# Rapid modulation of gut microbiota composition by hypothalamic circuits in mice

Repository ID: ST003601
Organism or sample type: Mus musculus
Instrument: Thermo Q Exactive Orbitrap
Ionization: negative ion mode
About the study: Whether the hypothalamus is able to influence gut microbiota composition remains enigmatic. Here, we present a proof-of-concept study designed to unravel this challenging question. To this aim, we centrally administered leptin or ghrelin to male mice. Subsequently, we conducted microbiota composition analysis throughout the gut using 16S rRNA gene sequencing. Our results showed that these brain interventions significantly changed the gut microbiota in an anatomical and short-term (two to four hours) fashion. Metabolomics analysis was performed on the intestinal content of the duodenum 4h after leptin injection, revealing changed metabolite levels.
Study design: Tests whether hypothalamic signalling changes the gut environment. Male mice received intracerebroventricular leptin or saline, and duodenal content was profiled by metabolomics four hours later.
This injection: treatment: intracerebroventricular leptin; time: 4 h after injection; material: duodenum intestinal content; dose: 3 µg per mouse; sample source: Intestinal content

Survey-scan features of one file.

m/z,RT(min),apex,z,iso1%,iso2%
96.0099,2.60,1.9e5,-,-,-
552.2987,2.60,1.9e5,-,-,-
579.3905,2.60,1.8e5,-,-,-
254.0152,2.60,1.8e5,-,-,-
496.3115,2.60,1.8e5,-,-,-
80.9656,2.60,1.7e5,-,-,-
139.0049,2.60,1.7e5,-,-,-
441.2133,2.60,1.6e5,-,-,-
408.1335,2.60,1.6e5,-,-,-
82.9465,2.60,1.6e5,-,-,-
496.2357,2.60,1.5e5,-,-,-
368.1177,2.60,1.5e5,-,-,-
304.1225,2.60,1.5e5,-,-,-
348.1488,2.60,1.5e5,-,-,-
84.9436,2.60,1.4e5,-,-,-
84.9912,2.60,1.4e5,-,-,-
647.3447,2.60,1.3e5,-,-,-
346.1331,2.60,1.1e5,-,-,-
410.1672,2.60,1.1e5,-,-,-
118.9054,2.60,1.0e5,-,-,-
102.0206,2.60,9.6e4,-,-,-
136.9925,2.60,9.5e4,-,-,-
166.0155,2.60,9.5e4,-,-,-
124.0715,2.60,8.8e4,-,-,-
252.9943,2.60,7.8e4,-,-,-
116.9299,2.60,7.6e4,-,-,-
114.0209,2.60,7.4e4,-,-,-
72.9932,2.60,7.3e4,-,-,-
156.0063,2.60,7.2e4,-,-,-
129.9375,2.60,7.0e4,-,-,-
439.1976,2.60,7.0e4,-,-,-
237.0255,2.60,6.9e4,-,-,-
138.9719,2.60,6.6e4,-,-,-
125.0005,2.60,5.6e4,-,-,-
136.9712,2.60,5.5e4,-,-,-
432.2070,2.60,5.5e4,-,-,-
190.0188,2.65,6.4e5,-,-,-
771.5199,2.65,6.0e5,1,45,27
246.9918,2.65,5.6e5,-,-,-
168.0676,2.65,5.4e5,-,-,-
